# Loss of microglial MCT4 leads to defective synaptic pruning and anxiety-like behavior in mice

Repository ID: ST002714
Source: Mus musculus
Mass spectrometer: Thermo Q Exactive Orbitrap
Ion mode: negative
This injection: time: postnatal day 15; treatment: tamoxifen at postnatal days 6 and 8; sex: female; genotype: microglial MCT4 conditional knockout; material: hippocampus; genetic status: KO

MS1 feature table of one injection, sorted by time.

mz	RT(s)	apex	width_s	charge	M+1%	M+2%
321.087	34	8.0e4	2	-	-	-
241.011	34	7.9e4	2	-	-	-
251.989	34	7.9e4	3	-	-	-
320.054	34	7.8e4	3	-	-	-
253.050	34	5.8e4	2	-	-	-
275.125	34	5.2e4	2	-	-	-
258.038	34	4.6e4	3	-	-	-
560.139	34	4.4e4	2	-	-	-
238.939	34	4.2e4	2	-	-	-
260.088	34	4.1e4	3	-	-	-
290.099	34	3.8e4	3	-	-	-
100.039	34	3.5e4	5	-	-	-
392.059	34	3.5e4	2	-	-	-
80.962	34	3.2e4	2	-	-	-
204.004	34	9.9e4	3	-	-	-
165.039	34	9.8e4	2	-	-	-
209.029	34	9.7e4	2	-	-	-
475.988	34	7.2e4	1	-	-	-
145.013	34	7.0e4	3	-	-	-
288.083	34	6.8e4	3	-	-	-
199.037	34	6.5e4	2	-	-	-
344.075	34	6.0e4	2	-	-	-
684.012	34	6.0e4	1	-	-	-
193.034	34	5.2e4	2	-	-	-
301.065	34	4.8e4	2	-	-	-
95.951	34	4.8e4	2	-	-	-
363.034	34	4.5e4	4	-	-	-
183.970	34	4.5e4	1	-	-	-
245.970	34	4.4e4	3	-	-	-
434.096	34	3.7e4	1	-	-	-
229.082	34	3.7e4	2	-	-	-
345.023	34	3.3e4	4	-	-	-
404.998	34	2.6e4	3	-	-	-
185.055	34	1.6e4	3	-	-	-
530.105	35	1.0e5	2	-	-	-
219.977	35	9.6e4	3	-	-	-
152.001	35	9.2e4	2	-	-	-
242.991	35	9.1e4	2	-	-	-
502.029	35	8.3e4	1	-	-	-
427.088	35	8.3e4	2	-	-	-
279.083	35	8.0e4	2	-	-	-
155.864	35	7.6e4	1	-	-	-
112.953	35	7.1e4	2	-	-	-
208.985	35	7.0e4	2	-	-	-
378.012	35	6.7e4	2	-	-	-
290.088	35	6.6e4	2	-	-	-
226.995	35	6.5e4	4	-	-	-
99.007	35	5.9e4	2	-	-	-
294.029	35	5.6e4	2	-	-	-
105.018	35	5.4e4	2	-	-	-
413.072	35	4.6e4	1	-	-	-
315.096	35	4.4e4	1	-	-	-
129.031	35	4.1e4	2	-	-	-
263.070	35	4.1e4	2	-	-	-
350.072	35	4.1e4	1	-	-	-
315.081	35	4.0e4	3	-	-	-
433.942	35	3.9e4	1	-	-	-
519.031	35	3.7e4	1	-	-	-
686.087	35	3.5e4	3	-	-	-
163.024	35	3.4e4	4	-	-	-
333.049	35	3.2e4	2	-	-	-
187.000	35	9.0e4	3	-	-	-
189.039	35	8.0e4	2	-	-	-
421.054	35	6.1e4	2	-	-	-
470.130	35	5.9e4	1	-	-	-
98.965	35	5.3e4	3	-	-	-
116.034	35	4.7e4	4	-	-	-
400.041	35	4.6e4	2	-	-	-
287.051	35	3.9e4	2	-	-	-
206.001	35	3.5e4	3	-	-	-
138.889	35	3.4e4	2	-	-	-
76.519	35	3.3e4	2	-	-	-
224.924	35	3.3e4	3	-	-	-
566.105	35	2.9e4	2	-	-	-
469.076	35	2.4e4	2	-	-	-
322.071	35	2.2e4	3	-	-	-
693.118	35	9.5e4	1	-	-	-
489.142	35	8.7e4	2	-	-	-
182.058	35	7.5e4	3	-	-	-
479.092	35	7.1e4	1	-	-	-
134.045	35	6.6e4	2	-	-	-
542.009	35	5.7e4	1	-	-	-
122.984	35	5.3e4	2	-	-	-
173.081	35	4.6e4	1	-	-	-
309.047	35	4.3e4	3	-	-	-
219.969	35	4.0e4	3	-	-	-
92.926	35	3.6e4	3	-	-	-
177.984	35	2.9e4	2	-	-	-
350.109	35	2.8e4	2	-	-	-
585.051	35	2.7e4	1	-	-	-
288.120	35	2.5e4	2	-	-	-
303.012	35	1.7e4	3	-	-	-
529.121	36	5.2e4	1	-	-	-
239.937	36	4.1e4	4	-	-	-
133.990	36	3.0e4	2	-	-	-
328.058	36	9.9e4	3	1	11	-
286.060	36	1.9e4	3	-	-	-
146.982	36	1.9e4	2	-	-	-
256.049	36	1.6e4	1	-	-	-
258.059	36	1.1e4	1	-	-	-
154.927	36	7.0e4	4	-	-	-
197.969	36	5.6e4	3	-	-	-
426.035	36	4.6e4	3	-	-	-
214.032	36	2.4e4	2	-	-	-
356.029	36	2.3e4	2	-	-	-
98.034	36	1.8e4	3	-	-	-
198.917	36	1.8e4	2	-	-	-
191.066	36	1.7e4	2	-	-	-
178.942	36	1.4e4	2	-	-	-
315.002	36	1.4e4	1	-	-	-
347.102	37	8.6e4	2	-	-	-
259.970	37	5.6e4	4	-	-	-
137.034	37	4.8e4	2	-	-	-
247.970	37	4.0e4	3	-	-	-
207.998	37	2.8e4	2	-	-	-
223.926	37	2.3e4	2	-	-	-
249.966	37	2.0e4	2	-	-	-
211.039	37	1.8e4	2	-	-	-
233.955	37	1.6e4	2	-	-	-
168.027	37	1.0e5	2	-	-	-
127.000	37	9.2e4	3	-	-	-
73.028	37	7.7e4	4	-	-	-
160.976	37	6.8e4	2	-	-	-
146.960	37	3.7e4	2	-	-	-
244.059	37	3.2e4	2	-	-	-
174.955	37	3.1e4	2	-	-	-
229.998	37	2.5e4	2	-	-	-
95.979	37	2.4e4	2	-	-	-
187.009	37	2.1e4	2	-	-	-
161.893	37	1.7e4	3	-	-	-
232.093	37	1.5e4	2	-	-	-
115.039	38	9.3e4	2	-	-	-
174.991	38	7.4e4	2	-	-	-
537.050	38	5.2e4	2	-	-	-
234.975	38	4.5e4	4	-	-	-
330.023	38	3.3e4	1	-	-	-
84.989	38	3.2e4	2	-	-	-
164.956	38	3.0e4	2	-	-	-
536.066	38	2.9e4	2	-	-	-
177.967	38	2.8e4	2	-	-	-
201.024	38	1.8e4	2	-	-	-
221.029	38	7.4e4	2	-	-	-
266.088	38	7.2e4	1	-	-	-
155.045	38	4.6e4	4	-	-	-
80.962	38	9.1e3	2	-	-	-
103.002	38	9.7e4	2	-	-	-
339.063	38	5.2e4	2	-	-	-
93.970	38	3.1e4	2	-	-	-
284.098	39	1.0e5	1	-	-	-
521.033	39	1.0e5	1	-	-	-
81.951	39	9.8e4	2	-	-	-
346.998	39	8.6e4	1	-	-	-
282.119	39	7.7e4	2	-	-	-
515.055	39	7.2e4	1	-	-	-
121.990	39	6.7e4	2	-	-	-
640.069	39	6.5e4	1	-	-	-
765.084	39	5.8e4	1	-	-	-
254.088	39	5.1e4	2	-	-	-
80.963	39	4.8e4	2	-	-	-
85.039	39	3.8e4	7	-	-	-
65.013	39	3.5e4	5	-	-	-
84.044	39	3.1e4	2	-	-	-
271.060	39	2.0e4	3	-	-	-
396.018	39	1.8e4	1	-	-	-
223.932	39	9.9e4	2	-	-	-
112.986	39	8.5e4	2	-	-	-
411.983	39	8.4e4	2	-	-	-
316.116	39	8.3e4	2	-	-	-
108.011	39	8.2e4	2	-	-	-
292.058	39	7.9e4	2	-	-	-
268.103	39	7.4e4	2	-	-	-
150.021	39	7.3e4	1	-	-	-
125.997	39	6.6e4	2	-	-	-
128.006	39	6.2e4	2	-	-	-
113.034	39	6.1e4	5	-	-	-
302.101	39	5.0e4	2	-	-	-
84.007	39	4.9e4	19	-	-	-
299.103	39	4.8e4	1	-	-	-
243.038	39	4.5e4	2	-	-	-
536.997	39	4.3e4	1	-	-	-
272.072	39	3.8e4	1	-	-	-
254.034	39	2.3e4	4	-	-	-
146.081	39	8.2e4	1	-	-	-
220.118	39	7.8e4	1	-	-	-
306.086	39	7.4e4	1	-	-	-
285.112	39	7.1e4	1	-	-	-
141.018	39	4.2e4	2	-	-	-
84.027	39	1.9e4	7	-	-	-
892.258	40	6.0e4	1	-	-	-
206.103	40	4.3e4	2	-	-	-
523.270	40	9.9e4	1	-	-	-
189.087	40	9.3e4	2	-	-	-
484.122	40	8.0e4	1	-	-	-
166.028	40	7.9e4	1	-	-	-
291.167	40	5.8e4	1	-	-	-
466.122	40	5.0e4	2	-	-	-
149.044	40	5.0e4	2	-	-	-
97.026	40	4.0e4	1	-	-	-
313.128	40	3.1e4	1	-	-	-
113.023	40	2.6e4	3	-	-	-
